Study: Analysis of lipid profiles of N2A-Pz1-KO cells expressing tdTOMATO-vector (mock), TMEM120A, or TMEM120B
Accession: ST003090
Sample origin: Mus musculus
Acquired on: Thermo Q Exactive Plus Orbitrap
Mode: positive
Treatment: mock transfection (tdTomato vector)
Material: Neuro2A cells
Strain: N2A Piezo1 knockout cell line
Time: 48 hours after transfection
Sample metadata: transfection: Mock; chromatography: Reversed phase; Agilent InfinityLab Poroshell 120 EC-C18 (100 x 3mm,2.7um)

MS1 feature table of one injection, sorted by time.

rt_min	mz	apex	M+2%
13.24	650.0039	1.2e5	-
13.24	356.3514	7.4e4	-
13.25	678.5416	3.6e5	-
13.25	655.5648	3.3e5	-
13.25	740.5565	1.8e5	-
13.25	920.6204	1.6e5	-
13.25	731.9415	1.5e5	-
13.25	938.6308	8.4e4	-
13.25	798.5620	1.6e5	-
13.25	537.5232	1.5e5	-
13.25	718.5635	1.2e5	-
13.25	876.6026	1.1e5	-
13.25	732.0425	7.9e4	-
13.26	663.5139	2.2e5	-
13.26	665.4936	1.3e5	-
13.26	594.5235	1.1e5	-
13.26	643.5649	9.8e4	-
13.26	836.6354	8.8e4	-
13.26	585.5555	7.6e4	-
13.27	735.4603	2.5e5	-
13.27	755.0351	2.2e5	-
13.27	770.5076	1.4e5	-
13.27	742.0276	1.3e5	-
13.27	416.3725	8.1e4	-
13.28	819.6571	4.0e5	-
13.28	635.4997	1.8e5	-
13.28	314.3045	1.4e5	-
13.29	833.6722	6.6e5	13
13.29	706.5927	6.5e5	-
13.29	914.5789	3.6e5	-
13.29	1096.8097	1.6e5	-
13.29	1109.3161	1.0e5	-
13.29	712.4457	9.6e4	-
13.29	868.6619	8.4e4	-
13.30	717.5621	4.4e5	-
13.30	714.5052	3.4e5	-
13.30	828.5724	1.8e5	-
13.30	679.5455	1.8e5	-
13.30	698.6562	1.0e5	-
13.30	731.9151	9.5e4	-
13.30	367.3197	8.0e4	-
13.31	794.5688	3.3e5	-
13.31	744.9480	2.0e5	-
13.31	778.5938	1.9e5	-
13.31	788.5222	1.6e5	-
13.31	733.1844	1.5e5	-
13.31	795.6199	1.2e5	-
13.31	620.4134	1.2e5	-
13.31	793.5395	1.2e5	-
13.31	821.6646	9.2e4	-
13.31	398.3409	7.8e4	-
13.32	913.5760	5.7e5	-
13.32	745.0473	2.0e5	-
13.32	946.7177	1.4e5	-
13.32	435.4187	8.7e4	-
13.32	732.7706	8.5e4	-
13.32	792.3261	5.7e5	-
13.32	697.6520	4.1e5	-
13.32	818.5803	3.3e5	-
13.32	463.3450	1.2e5	-
13.32	772.5732	1.0e5	-
13.32	771.5116	1.0e5	-
13.33	794.6150	5.6e5	-
13.33	619.4099	4.4e5	-
13.33	661.5154	2.3e5	-
13.33	1109.8173	2.0e5	-
13.33	630.4006	1.4e5	-
13.33	751.5684	1.3e5	-
13.34	734.9589	5.6e5	-
13.34	815.5938	1.5e5	-
13.34	1122.8255	1.5e5	-
13.34	394.4032	9.8e4	-
13.35	852.6033	2.5e5	-
13.35	476.4453	1.4e5	-
13.35	768.0436	1.1e5	-
13.35	745.4498	1.1e5	-
13.35	896.6209	1.1e5	-
13.35	781.0515	1.0e5	-
13.35	597.9356	8.4e4	-
13.35	520.4352	8.1e4	-
13.36	755.2542	6.0e5	-
13.36	619.9113	3.7e5	-
13.36	935.6397	2.7e5	-
13.36	750.5641	2.6e5	-
13.36	425.4456	2.2e5	-
13.36	828.5495	2.0e5	-
13.36	797.5984	1.2e5	-
13.36	829.5765	1.2e5	-
13.36	592.5735	1.2e5	-
13.36	563.5389	1.2e5	-
13.36	731.9235	1.1e5	-
13.36	399.3459	8.2e4	-
13.37	1137.7324	1.2e5	-
13.37	972.7329	1.2e5	-
13.37	409.3819	9.9e4	-
13.37	665.4943	9.9e4	-
13.37	1135.8345	8.8e4	-
13.37	438.3778	8.6e4	-
13.37	822.6130	8.4e4	-
13.38	734.2756	6.5e5	-
